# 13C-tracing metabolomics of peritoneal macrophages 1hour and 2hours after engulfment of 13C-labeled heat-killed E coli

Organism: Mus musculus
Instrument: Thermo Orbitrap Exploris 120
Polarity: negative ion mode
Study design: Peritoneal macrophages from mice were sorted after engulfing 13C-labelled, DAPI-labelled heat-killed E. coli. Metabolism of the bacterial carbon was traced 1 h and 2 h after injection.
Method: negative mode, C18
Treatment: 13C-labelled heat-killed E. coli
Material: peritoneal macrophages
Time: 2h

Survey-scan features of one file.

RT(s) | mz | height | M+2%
35 | 191.067 | 1.4e5 | -
35 | 178.943 | 6.9e4 | -
35 | 239.017 | 1.6e5 | -
35 | 232.094 | 1.3e5 | -
35 | 168.914 | 8.9e4 | -
36 | 201.802 | 4.2e5 | -
36 | 193.816 | 2.3e5 | -
36 | 133.992 | 2.1e5 | -
36 | 214.049 | 2.0e5 | -
36 | 79.957 | 1.2e5 | -
36 | 266.946 | 1.2e5 | -
36 | 205.083 | 1.1e5 | -
36 | 151.874 | 6.3e4 | -
36 | 304.034 | 6.3e4 | -
36 | 187.010 | 5.5e4 | -
36 | 341.943 | 5.2e4 | -
36 | 292.036 | 4.1e5 | -
36 | 104.035 | 3.9e5 | -
36 | 74.025 | 3.6e5 | -
36 | 131.046 | 3.5e5 | -
36 | 223.933 | 2.1e5 | -
36 | 126.012 | 1.8e5 | -
36 | 242.080 | 1.2e5 | -
36 | 80.002 | 1.0e5 | -
36 | 302.101 | 8.2e4 | -
36 | 216.099 | 7.1e4 | -
36 | 274.950 | 6.3e4 | -
36 | 113.036 | 5.8e4 | -
36 | 88.040 | 4.6e5 | -
36 | 335.068 | 2.3e5 | -
36 | 125.007 | 2.2e5 | -
36 | 79.957 | 2.0e5 | -
36 | 125.005 | 1.0e5 | -
36 | 108.012 | 9.6e4 | -
36 | 316.117 | 8.6e4 | -
36 | 453.073 | 7.7e4 | -
37 | 418.001 | 3.0e5 | -
37 | 83.025 | 3.0e5 | -
37 | 301.925 | 2.3e5 | -
37 | 118.051 | 2.1e5 | -
37 | 75.009 | 1.7e5 | -
37 | 68.014 | 1.4e5 | -
37 | 130.051 | 1.2e5 | -
37 | 203.020 | 1.1e5 | -
37 | 94.925 | 4.9e5 | -
37 | 78.919 | 4.4e5 | -
37 | 80.917 | 4.3e5 | -
37 | 414.043 | 4.2e5 | -
37 | 428.059 | 4.2e5 | -
37 | 304.071 | 3.0e5 | -
37 | 213.049 | 1.6e5 | -
37 | 331.957 | 1.3e5 | -
37 | 244.897 | 1.2e5 | -
37 | 227.065 | 1.2e5 | -
37 | 259.982 | 9.6e4 | -
37 | 178.973 | 4.9e5 | -
37 | 119.035 | 4.8e5 | -
37 | 104.954 | 4.7e5 | -
37 | 356.001 | 4.3e5 | -
37 | 161.046 | 3.9e5 | -
37 | 268.942 | 3.7e5 | -
37 | 164.957 | 3.6e5 | -
37 | 143.035 | 3.1e5 | -
37 | 288.014 | 2.7e5 | -
37 | 401.097 | 2.5e5 | -
37 | 273.998 | 2.1e5 | -
37 | 341.985 | 2.1e5 | -
37 | 260.976 | 2.1e5 | -
37 | 239.077 | 1.9e5 | -
37 | 151.061 | 1.7e5 | -
37 | 254.926 | 1.6e5 | -
37 | 198.976 | 1.6e5 | -
37 | 120.012 | 1.5e5 | -
37 | 149.046 | 1.5e5 | -
37 | 157.012 | 1.4e5 | -
37 | 246.960 | 1.3e5 | -
37 | 115.040 | 1.3e5 | -
37 | 131.035 | 1.2e5 | -
37 | 170.043 | 9.6e4 | -
37 | 186.038 | 8.7e4 | -
37 | 202.120 | 5.5e4 | -
37 | 207.999 | 5.3e4 | -
37 | 118.970 | 4.8e5 | -
37 | 266.963 | 4.4e5 | -
37 | 280.979 | 4.4e5 | -
37 | 282.958 | 3.5e5 | -
37 | 370.017 | 3.1e5 | -
37 | 512.972 | 2.7e5 | -
37 | 334.951 | 2.7e5 | -
37 | 416.953 | 2.5e5 | -
37 | 364.961 | 2.5e5 | -
37 | 438.004 | 2.3e5 | -
37 | 252.947 | 2.3e5 | -
37 | 350.963 | 2.2e5 | -
37 | 350.945 | 2.0e5 | -
37 | 364.979 | 1.9e5 | -
37 | 432.966 | 1.7e5 | -
37 | 423.989 | 1.6e5 | -
37 | 574.994 | 1.6e5 | -
37 | 446.964 | 1.5e5 | -
